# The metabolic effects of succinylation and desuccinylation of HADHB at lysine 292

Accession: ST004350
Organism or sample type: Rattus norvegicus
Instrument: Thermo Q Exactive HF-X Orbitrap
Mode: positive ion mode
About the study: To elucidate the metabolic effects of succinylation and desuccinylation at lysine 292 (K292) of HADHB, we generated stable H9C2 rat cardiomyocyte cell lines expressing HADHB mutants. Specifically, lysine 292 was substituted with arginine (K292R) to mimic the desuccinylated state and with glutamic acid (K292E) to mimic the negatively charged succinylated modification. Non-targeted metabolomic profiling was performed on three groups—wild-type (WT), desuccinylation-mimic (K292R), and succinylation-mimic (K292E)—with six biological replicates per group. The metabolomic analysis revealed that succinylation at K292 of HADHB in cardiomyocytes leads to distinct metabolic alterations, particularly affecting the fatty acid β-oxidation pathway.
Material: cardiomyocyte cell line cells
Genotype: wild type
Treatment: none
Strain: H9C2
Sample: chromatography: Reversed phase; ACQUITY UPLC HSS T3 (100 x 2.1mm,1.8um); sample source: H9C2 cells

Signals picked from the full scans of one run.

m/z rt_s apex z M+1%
352.9832 57 1.6e6 - -
374.0362 57 1.2e6 - -
299.0435 57 1.1e7 - -
225.0352 57 1.1e7 - -
176.0404 57 1.0e7 - -
284.0724 57 1.0e7 - -
140.0680 57 1.0e7 - -
94.0457 57 9.9e6 - -
308.2181 57 6.9e6 - -
160.1812 57 5.2e6 - -
280.0925 57 5.1e6 - -
82.5377 57 4.6e6 - -
138.0741 57 3.0e6 - -
180.1475 57 2.7e6 - -
324.0964 57 2.2e6 - -
180.0036 57 1.9e6 - -
220.0672 57 1.3e6 - -
263.1466 58 1.0e7 - -
521.1686 58 9.7e6 - -
499.1850 58 9.5e6 - -
83.0609 58 9.4e6 - -
102.0345 58 8.7e6 - -
300.6459 58 8.6e6 - -
399.1455 58 8.3e6 - -
204.0561 58 7.7e6 - -
147.1618 58 7.2e6 - -
198.0854 58 7.1e6 - -
543.1515 58 6.1e6 - -
131.1179 58 5.9e6 - -
170.0921 58 5.9e6 - -
685.2814 58 5.8e6 - -
162.1125 58 5.3e6 - -
383.1144 58 5.3e6 - -
176.1026 58 5.1e6 - -
205.0687 58 4.6e6 - -
98.0967 58 4.6e6 - -
127.1233 58 4.0e6 - -
86.0605 58 3.1e6 - -
360.1683 58 3.0e6 - -
197.0783 58 3.0e6 - -
